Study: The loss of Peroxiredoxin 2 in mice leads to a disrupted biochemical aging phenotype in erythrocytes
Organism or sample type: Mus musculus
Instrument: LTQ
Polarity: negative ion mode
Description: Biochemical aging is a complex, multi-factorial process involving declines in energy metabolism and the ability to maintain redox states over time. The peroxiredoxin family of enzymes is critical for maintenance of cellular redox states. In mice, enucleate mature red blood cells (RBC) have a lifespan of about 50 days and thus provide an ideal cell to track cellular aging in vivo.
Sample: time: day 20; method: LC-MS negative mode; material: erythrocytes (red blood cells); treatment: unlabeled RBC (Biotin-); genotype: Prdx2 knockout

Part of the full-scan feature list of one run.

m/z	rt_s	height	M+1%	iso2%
844.4	325	3.2e3	-	-
591.3	325	3.2e3	-	-
389.0	325	1.2e4	-	-
451.3	325	1.0e4	-	-
870.0	325	8.9e3	-	-
235.2	325	8.2e3	-	-
369.6	325	7.8e3	-	-
118.3	325	4.7e3	-	-
220.3	325	3.2e3	-	-
513.3	325	1.2e4	33	-
653.3	325	9.8e3	61	-
456.2	325	9.8e3	-	-
407.7	325	8.2e3	-	-
871.2	325	8.1e3	-	-
432.4	325	7.6e3	-	-
443.5	325	7.3e3	-	-
690.5	325	7.0e3	-	-
670.5	325	4.7e3	-	-
655.2	325	4.5e3	-	-
612.7	325	4.5e3	-	-
630.6	326	1.2e4	47	-
533.1	326	8.8e3	-	-
526.9	326	6.3e3	-	-
778.8	326	6.0e3	-	-
362.7	326	5.5e3	-	-
436.5	326	5.5e3	-	-
485.3	326	5.0e3	-	-
416.8	326	4.7e3	-	-
710.4	326	4.5e3	-	-
216.3	326	4.2e3	-	-
540.6	326	4.1e3	-	-
160.2	326	3.8e3	-	-
503.2	326	3.8e3	-	-
617.1	326	3.8e3	-	-
396.3	326	1.4e4	-	-
557.4	326	1.3e4	-	-
391.3	326	1.0e4	-	-
520.6	326	9.3e3	-	-
109.1	326	9.2e3	-	-
392.3	326	8.0e3	-	-
516.2	326	5.8e3	-	-
640.2	326	5.7e3	-	-
883.5	326	5.2e3	-	-
695.4	326	5.2e3	-	-
809.3	326	5.0e3	-	-
683.0	326	5.0e3	-	-
178.4	326	4.2e3	-	-
593.9	326	4.2e3	-	-
192.2	326	3.9e3	-	-
511.7	326	3.8e3	-	-
276.1	326	3.0e3	-	-
393.2	326	1.2e4	-	-
337.3	326	1.1e4	-	-
457.2	326	9.9e3	-	-
431.3	326	8.0e3	-	-
848.1	326	7.7e3	-	-
635.0	326	7.2e3	-	-
664.0	326	6.8e3	-	-
188.2	326	6.3e3	-	-
556.4	326	6.3e3	-	-
788.8	326	6.1e3	-	-
581.3	326	5.5e3	-	-
709.0	326	5.4e3	-	-
668.5	326	5.2e3	-	-
889.3	326	3.5e3	-	-
440.3	327	1.1e4	-	-
441.4	327	9.8e3	-	-
194.3	327	8.4e3	-	-
367.5	327	7.7e3	-	-
636.5	327	6.7e3	-	-
654.1	327	4.9e3	-	-
596.3	327	4.7e3	-	-
154.3	327	3.8e3	-	-
590.6	327	1.2e4	33	-
471.4	327	1.1e4	-	-
496.3	327	1.0e4	-	-
369.2	327	9.9e3	-	-
338.6	327	7.1e3	-	-
354.4	327	6.2e3	-	-
763.5	327	6.1e3	-	-
390.2	327	5.6e3	-	-
847.2	327	4.1e3	-	-
208.3	327	3.5e3	-	-
399.2	328	8.3e3	-	-
573.3	328	8.2e3	-	-
661.8	328	7.4e3	-	-
387.6	328	6.4e3	-	-
174.4	328	5.2e3	-	-
464.5	328	4.9e3	-	-
651.6	328	4.7e3	-	-
887.1	328	4.5e3	-	-
761.6	328	1.3e4	-	-
312.4	328	1.1e4	-	-
665.5	328	8.8e3	-	-
427.3	328	8.2e3	-	-
549.5	328	5.6e3	-	-
625.3	328	5.1e3	-	-
236.3	328	3.0e3	-	-
638.7	328	1.0e4	-	-
278.4	328	8.2e3	-	-
